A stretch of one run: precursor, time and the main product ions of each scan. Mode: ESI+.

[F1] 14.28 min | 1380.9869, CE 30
156.5826 (4) 156.6204 (4) 191.4995 (4) 577.5192 (100) 578.5260 (13)

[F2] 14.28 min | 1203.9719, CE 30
237.9935 (96) 335.1582 (99) 357.0836 (100) 434.4422 (88)

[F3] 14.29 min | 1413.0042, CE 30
227.6720 (93) 438.3233 (100) 611.5429 (85)

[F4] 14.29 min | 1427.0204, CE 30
312.8873 (71) 486.5217 (76) 523.1086 (100) 650.6463 (78) 785.0639 (83) 844.1570 (74) 862.6738 (75)

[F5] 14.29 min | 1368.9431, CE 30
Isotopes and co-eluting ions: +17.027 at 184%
234.9205 (32) 257.8773 (27) 293.0476 (25) 331.6731 (26) 370.1302 (25) 495.2695 (70) 510.9400 (36) 551.3311 (76)
607.3912 (100) 663.4543 (83) 664.4568 (30)

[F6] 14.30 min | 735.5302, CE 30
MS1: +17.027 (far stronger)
101.0031 (85) 144.1703 (85) 269.1940 (100) 495.2662 (86)

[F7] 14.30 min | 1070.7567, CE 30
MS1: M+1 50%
368.0950 (67) 501.9942 (69) 551.3331 (89) 607.3932 (100)

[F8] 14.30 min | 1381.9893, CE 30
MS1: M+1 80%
241.2039 (13) 434.9163 (16) 577.5189 (100) 578.5284 (71) 822.9005 (16)

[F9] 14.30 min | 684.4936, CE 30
76.1598 (100) 76.2602 (9) 106.4258 (9) 123.4639 (10) 197.3760 (9) 361.2733 (11)

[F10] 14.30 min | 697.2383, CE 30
83.3712 (83) 101.7837 (83) 172.4341 (100) 212.9433 (94) 404.0405 (88)

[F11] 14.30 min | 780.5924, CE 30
118.1224 (100) 780.5960 (5)

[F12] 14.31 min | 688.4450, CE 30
89.0598 (21) 133.0860 (19) 172.8544 (10) 177.1114 (16) 184.0755 (11) 325.2738 (32) 688.4420 (100)

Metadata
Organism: Caenorhabditis elegans
MS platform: Thermo Orbitrap ID-X Tribrid
Run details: method: positive mode lipidomics, C18; genotype: osm-8(dr170) mutant; medium: NGM plates with OP50, 51 mM NaCl; time: day 1 adult; material: whole worms (day 1 adults); chromatography: Reversed phase; Thermo Accucore Vanquish C18+ UHPLC (100 x 2.1mm, 1.5um)
Title: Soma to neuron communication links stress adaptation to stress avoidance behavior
